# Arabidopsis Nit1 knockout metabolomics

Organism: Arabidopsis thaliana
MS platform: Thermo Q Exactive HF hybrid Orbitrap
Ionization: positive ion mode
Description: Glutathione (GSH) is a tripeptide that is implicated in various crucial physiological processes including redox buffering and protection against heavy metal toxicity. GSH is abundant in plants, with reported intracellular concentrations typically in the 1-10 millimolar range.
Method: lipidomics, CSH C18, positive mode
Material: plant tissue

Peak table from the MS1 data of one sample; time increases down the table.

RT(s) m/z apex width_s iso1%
265 601.5199 1.5e6 5 46
265 878.5766 1.4e6 4 50
265 300.1450 8.8e5 12 -
265 769.4896 7.2e5 4 -
265 601.4843 6.8e5 3 -
265 961.5867 6.2e5 4 31
265 808.5935 6.1e5 2 50
265 242.1210 5.3e5 9 -
265 728.5246 5.0e5 3 32
265 716.2302 4.8e5 2 64
265 782.4973 2.1e6 3 44
266 214.1022 1.2e6 8 -
266 214.0803 9.5e5 7 -
266 219.0478 5.8e5 10 -
266 281.1654 5.8e5 13 -
267 324.2174 3.5e6 7 20
267 197.1732 3.0e6 16 -
267 770.5805 1.6e6 2 45
267 301.1412 1.5e6 5 17
267 759.5035 1.1e6 2 -
267 436.3428 9.8e5 6 33
267 366.2644 9.2e5 10 -
267 722.4747 6.2e5 3 41
267 693.4474 6.1e5 3 42
267 478.3901 5.0e5 7 -
267 236.1680 1.5e6 12 -
267 744.5545 1.5e6 3 20
267 563.4683 1.3e6 3 42
267 156.1134 7.9e5 10 -
267 159.0113 5.5e5 8 -
267 916.6080 5.2e5 3 68
268 199.1888 1.7e6 17 -
268 767.5074 7.1e5 2 40
268 762.5545 3.1e6 3 46
268 200.0740 6.6e5 10 -
268 751.5324 5.9e5 3 -
268 790.5841 4.9e5 2 42
268 531.4084 1.4e6 3 30
268 561.4880 1.1e6 3 49
269 630.5107 8.6e5 2 51
269 350.2547 5.9e5 9 -
269 612.5355 5.6e5 3 -
269 160.0759 5.3e5 3 -
269 585.4517 5.0e5 2 39
270 726.5080 4.4e6 2 49
270 714.5082 3.9e6 5 41
270 424.7941 2.8e6 3 50
270 786.5041 2.5e6 4 60
270 906.6170 2.4e6 2 57
270 881.5230 2.2e6 2 68
270 191.1326 1.7e6 3 -
270 591.4996 1.6e6 2 -
270 970.6480 1.6e6 2 58
270 143.8732 1.5e6 3 -
270 191.1381 1.2e6 2 -
270 788.5465 1.2e6 2 41
270 599.5046 1.0e6 2 41
270 834.6214 9.9e5 2 46
270 903.4907 9.6e5 2 88
270 143.8769 9.5e5 2 -
270 791.5557 9.2e5 2 -
270 191.3834 7.8e5 2 -
270 816.6507 7.7e5 2 32
270 698.4993 7.2e5 2 -
270 543.4934 7.2e5 3 -
270 451.3578 6.5e5 7 -
270 144.1241 5.9e5 2 -
270 714.5511 5.9e5 3 -
270 209.0810 5.6e5 3 -
270 975.6031 5.5e5 3 -
270 729.5101 5.2e5 3 -
270 184.0736 5.0e5 3 -
270 671.4657 4.9e5 6 -
271 214.0778 1.1e6 13 -
271 397.3470 4.8e6 3 31
271 217.0889 8.7e5 12 -
271 216.0950 7.4e5 11 -
271 447.3474 6.9e5 4 -
271 409.3835 6.4e5 3 -
271 171.1494 4.9e5 12 -
271 812.5814 1.3e6 4 53
271 444.4205 1.2e6 3 31
271 806.5781 9.2e5 2 53
271 429.3733 8.8e5 5 -
271 236.0742 8.0e5 13 -
271 159.0305 7.2e5 3 -
271 445.3679 7.0e5 2 -
272 734.5808 6.8e5 3 -
272 909.5006 5.7e5 2 -
272 406.7940 5.6e5 3 -
272 878.5772 4.5e6 3 44
272 861.5507 2.1e6 3 42
272 417.3369 1.4e6 3 21
272 774.5644 1.2e6 2 -
272 806.5329 9.5e5 2 -
272 403.7709 7.4e5 3 43
272 307.2272 6.7e5 3 -
273 563.4679 2.8e6 3 39
273 718.5396 1.6e6 3 -
273 385.3471 5.5e5 2 -
273 571.4720 4.3e6 3 42
273 337.2740 3.7e6 3 22
273 309.2427 2.7e6 3 -
273 192.1371 2.0e6 3 -
273 192.1425 1.4e6 3 -
273 810.5723 1.3e6 3 -
274 757.6219 4.3e6 2 -
274 731.8103 1.5e6 3 -
274 756.9493 1.4e6 3 -
274 751.5363 1.3e6 2 -
274 192.3933 6.0e5 2 -
274 189.6366 4.0e6 3 -
274 756.1748 3.0e6 3 -
274 756.9173 2.8e6 2 -
274 189.6419 2.5e6 3 -
274 125.0000 1.7e6 3 -
274 311.2584 1.3e6 4 -
275 304.2130 2.0e6 3 -
275 233.4112 8.3e5 3 -
276 783.6399 3.9e6 3 -
276 573.4882 4.0e6 4 48
276 233.1536 2.6e6 4 -
276 233.4048 1.4e6 3 -
276 196.1461 1.3e6 4 -
276 783.9810 6.3e5 3 -
277 233.1609 1.7e6 3 -
277 782.1845 1.5e6 4 -
277 786.5307 3.2e6 4 -
278 937.5869 3.9e6 3 39
278 804.5538 3.0e6 4 51
278 589.5196 1.2e6 2 -
278 750.5651 1.3e6 3 -
278 826.5957 3.1e6 3 61
278 570.5107 2.9e6 2 33
278 892.5670 6.4e5 4 -
279 806.5334 2.8e6 2 52
279 413.8017 2.4e6 2 37
279 339.2902 1.2e6 2 -
279 198.6470 4.6e6 3 12
279 198.8918 3.7e6 3 -
279 821.5893 3.4e6 3 -
279 777.5547 3.1e6 3 45
279 198.8977 2.4e6 3 -
279 963.6047 2.0e6 4 -
279 552.4987 1.5e6 3 -
279 599.5035 1.1e6 2 -
279 153.8719 9.0e5 3 -
279 261.2216 8.2e5 5 -
279 794.9852 7.5e5 3 -
280 131.1626 1.2e6 11 -
280 743.4853 2.0e6 3 58
280 137.3695 1.5e6 3 -
280 891.5646 1.3e6 4 -
280 137.3727 1.0e6 3 -
280 864.6577 8.8e5 2 -
280 184.6290 8.4e5 3 -
280 215.0882 7.7e5 6 -
280 137.6205 5.4e5 2 -
281 815.5080 1.1e6 2 -
281 216.0945 7.2e5 4 -
281 186.1353 1.2e6 3 -
281 601.5198 9.5e5 2 -
281 179.1387 8.2e5 2 -
281 186.1405 7.4e5 2 -
281 852.6115 6.6e5 2 -
281 179.1435 5.7e5 2 -
281 802.5451 5.4e5 3 -
281 951.5852 5.2e5 4 -
282 324.2174 1.6e6 4 12
282 790.5611 1.1e6 3 43
282 919.5587 9.3e5 4 -
282 159.0112 6.3e5 4 -
282 698.5005 4.6e6 3 45
282 920.6308 8.2e5 4 47
282 874.6410 5.1e5 2 -
283 736.4909 1.9e6 3 37
283 214.0734 5.5e5 3 -
283 214.1013 1.2e6 4 -
283 714.1616 5.2e5 3 -
284 728.5240 5.3e6 3 45
284 178.6236 5.0e6 3 -
284 178.6287 3.4e6 3 -
284 573.4881 3.2e6 3 50
284 178.8744 2.2e6 3 -
284 178.8794 1.5e6 3 -
284 864.6202 8.6e5 4 63
284 202.1430 7.0e5 2 -
284 179.1253 4.8e5 3 -
284 214.1018 1.3e6 5 -
284 160.0230 7.1e5 4 -
285 185.1328 3.7e6 3 -
285 599.5034 2.4e6 3 44
285 185.3835 1.7e6 3 -
285 798.5657 5.7e5 5 -
285 643.5280 5.4e5 3 -
285 397.3468 5.0e5 1 -
285 577.5154 4.6e6 5 35
285 185.3782 2.6e6 3 -
285 185.6291 6.0e5 2 -
286 569.4361 3.5e6 3 50
286 754.5389 2.9e6 3 49
286 837.5498 1.5e6 3 -
286 706.5381 1.2e6 3 42
286 860.6033 7.4e5 2 43
286 740.8897 4.9e5 3 -
286 854.5758 2.8e6 3 57
286 989.6183 1.5e6 4 55
286 209.0812 6.0e5 2 -
287 641.5148 1.7e6 3 48
287 187.0579 5.2e5 10 -
287 242.1209 4.9e5 12 -
287 762.5049 3.5e6 4 49
287 461.3633 1.8e6 3 46
287 187.0619 9.3e5 10 -
287 838.5562 8.9e5 4 47
287 156.1134 8.0e5 11 -
287 228.1053 5.0e5 11 -
288 903.5646 2.1e6 4 71
288 923.5155 1.8e6 3 92
288 760.5945 1.6e6 3 48
288 799.5340 1.3e6 4 54
288 478.3901 8.6e5 5 38
288 769.4955 7.2e5 9 -
288 324.2174 3.7e6 9 22
288 236.1680 1.6e6 11 -
288 909.5397 1.4e6 3 -
288 910.5424 1.4e6 2 34
288 937.5876 9.9e5 4 48
288 436.3429 9.6e5 9 42
288 797.5185 8.8e5 3 34
288 395.3677 8.0e5 3 34
288 892.6078 7.1e5 3 44
289 787.5341 5.1e6 3 50
289 690.5084 4.5e6 6 45
289 773.5186 2.4e6 3 50
289 392.2882 1.7e6 18 -
289 366.2645 1.2e6 10 23
289 300.1450 1.0e6 12 -
289 603.5008 6.0e5 3 -
289 258.0980 5.4e5 12 -
289 700.5738 4.0e6 4 41
289 722.5556 1.8e6 3 49
289 301.1412 1.5e6 7 20
289 695.4643 5.9e5 3 41
289 885.5477 5.8e5 4 42
289 881.5957 5.6e5 2 -
289 864.5888 1.9e6 3 49
289 494.5667 1.2e6 3 23
289 724.4901 8.0e5 3 40
289 918.6243 5.2e5 3 -
290 411.3628 3.4e6 3 37
290 735.5648 1.4e6 6 -
290 883.5388 1.2e6 4 61
290 159.0306 8.2e5 17 -
291 214.0804 1.5e6 8 -
291 214.0779 1.4e6 20 -
291 232.1199 1.2e6 11 -
291 214.1021 1.1e6 9 -
291 217.0890 9.3e5 11 -
291 236.0743 8.9e5 23 -
291 749.5185 8.7e5 4 53
291 281.1655 6.1e5 11 -
292 745.5008 5.0e6 3 40
292 908.6325 1.8e6 3 51
292 792.5565 1.7e6 3 48
292 913.5883 1.4e6 3 54
292 768.5796 1.3e6 2 56
292 192.6392 7.5e5 3 -
292 350.2548 5.3e5 13 -
292 767.4826 4.9e5 4 22
292 192.6448 4.8e5 3 -
292 766.5387 4.6e6 2 45
292 613.2669 4.4e6 3 41
292 891.5646 4.2e6 5 57
292 944.6481 5.9e5 3 45
293 951.6026 4.7e6 3 58
293 869.5441 8.5e5 3 55
293 219.0479 6.1e5 11 -
293 425.8021 3.1e6 4 55
293 604.4952 2.5e6 3 34
293 206.0897 7.4e5 17 -
293 233.1125 4.9e5 11 -
294 554.5153 3.5e6 3 39
294 885.5495 8.7e5 4 60
294 791.5294 7.0e5 2 -
294 183.1354 6.8e5 6 -
294 863.5658 2.7e6 3 56
294 816.6511 1.0e6 3 55
294 765.6193 9.9e5 3 74
294 901.5494 7.3e5 2 53
294 800.6561 5.4e5 6 70
295 771.5153 4.9e6 3 50
295 794.5922 4.2e6 2 52
295 747.6089 2.2e6 7 58
295 728.5246 1.5e6 3 -
295 784.5488 9.0e5 3 -
295 200.0740 7.2e5 10 -
295 429.3735 7.2e5 7 -
295 836.6351 6.8e5 2 54
295 808.5942 4.8e6 3 46
295 404.7783 2.6e6 4 50
295 808.5498 2.1e6 3 58
295 972.6640 8.3e5 3 55
295 629.5146 6.3e5 2 -
295 144.3772 6.2e5 3 -
295 191.6365 5.3e5 3 -
296 744.5639 4.0e6 3 58
296 131.1626 1.3e6 8 -
296 903.5637 9.9e5 3 68
296 171.1494 5.2e5 11 -
296 769.5672 1.9e6 4 67
296 752.5459 1.5e6 3 40
296 885.4807 6.1e5 2 -
297 563.5038 1.6e6 2 45
298 190.1404 3.0e6 4 -
298 758.9602 2.4e6 3 -
298 190.3916 5.4e5 4 -
299 184.0736 4.0e6 4 -
299 311.2585 2.0e6 3 -
299 125.0000 1.6e6 2 -
299 233.6648 8.5e5 3 -
299 233.9090 8.0e5 3 -
299 233.6577 1.5e6 4 -
300 593.5152 2.7e6 3 42
300 263.2374 8.7e5 5 -
301 309.2431 1.9e6 2 -
301 782.5690 1.7e6 2 -
301 887.4955 1.7e6 2 65
301 719.5929 1.4e6 4 -
301 900.6340 1.1e6 2 42
301 747.6090 9.9e5 2 -
301 383.3678 9.5e5 3 -
301 339.2901 1.9e6 3 -
302 728.5241 5.2e6 4 51
302 196.1488 4.7e6 4 -
302 196.3996 2.3e6 3 -
302 923.5186 2.0e6 3 88
302 192.8921 1.0e6 3 -
302 800.6560 9.8e5 2 34
302 940.5166 8.5e5 2 -
302 573.4884 5.1e6 4 38
302 196.3937 3.7e6 4 -
302 192.6413 2.3e6 4 -
302 753.5536 1.4e6 3 -
302 192.8975 7.5e5 3 -
302 714.5076 7.3e5 2 -
302 784.1896 7.0e5 3 -
302 404.7789 1.3e6 3 41
303 335.2586 5.2e6 4 24
303 788.5971 2.7e6 4 -
303 754.5387 1.5e6 4 56
303 192.6469 1.5e6 4 -
303 261.2217 8.1e5 3 -
303 608.5262 6.8e5 3 -
303 196.6501 6.7e5 4 -
303 876.6243 1.5e6 3 -
303 791.5071 9.2e5 3 63
303 814.5611 7.5e5 2 -
303 199.3958 6.9e5 5 -
303 236.0743 8.2e5 7 -
303 444.4208 7.7e5 3 -
304 159.0306 9.0e5 5 -
304 840.6132 6.0e5 3 -
304 909.5391 3.2e6 3 62
304 599.5043 2.6e6 4 38
304 603.5358 2.0e6 3 50
304 903.5643 1.7e6 3 70
304 199.1450 1.1e6 5 -
304 199.1508 7.3e5 5 -
304 258.0981 7.1e5 4 -
305 925.5337 4.6e6 2 67
305 824.6268 3.1e6 3 54
305 792.5763 2.3e6 2 -
305 615.2461 1.3e6 2 54
305 907.5193 6.4e5 3 89
305 905.5081 6.0e5 3 -
305 214.0741 5.1e5 4 -
305 324.2175 3.2e6 6 22
305 214.1021 1.2e6 7 -
305 366.2646 1.1e6 7 -
305 436.3429 8.6e5 4 37
305 906.5117 6.6e5 3 -
305 281.1654 6.6e5 4 -
305 214.1056 4.8e5 4 -
305 339.2901 1.6e6 3 23
305 301.1412 8.9e5 3 -
305 187.0619 6.4e5 5 -
305 395.3679 5.6e5 2 -
305 779.5684 5.6e5 3 -
305 242.1211 5.1e5 5 -
306 965.6188 1.4e6 4 66
306 817.5230 1.2e6 3 61
306 823.6046 9.7e5 3 -
306 206.0897 8.2e5 7 -
306 738.5056 5.0e6 2 44
306 509.5049 1.8e6 2 28
306 925.2718 1.3e6 2 61
306 586.4391 1.2e6 3 42
306 872.6402 9.7e5 2 64
306 924.2712 8.6e5 3 -
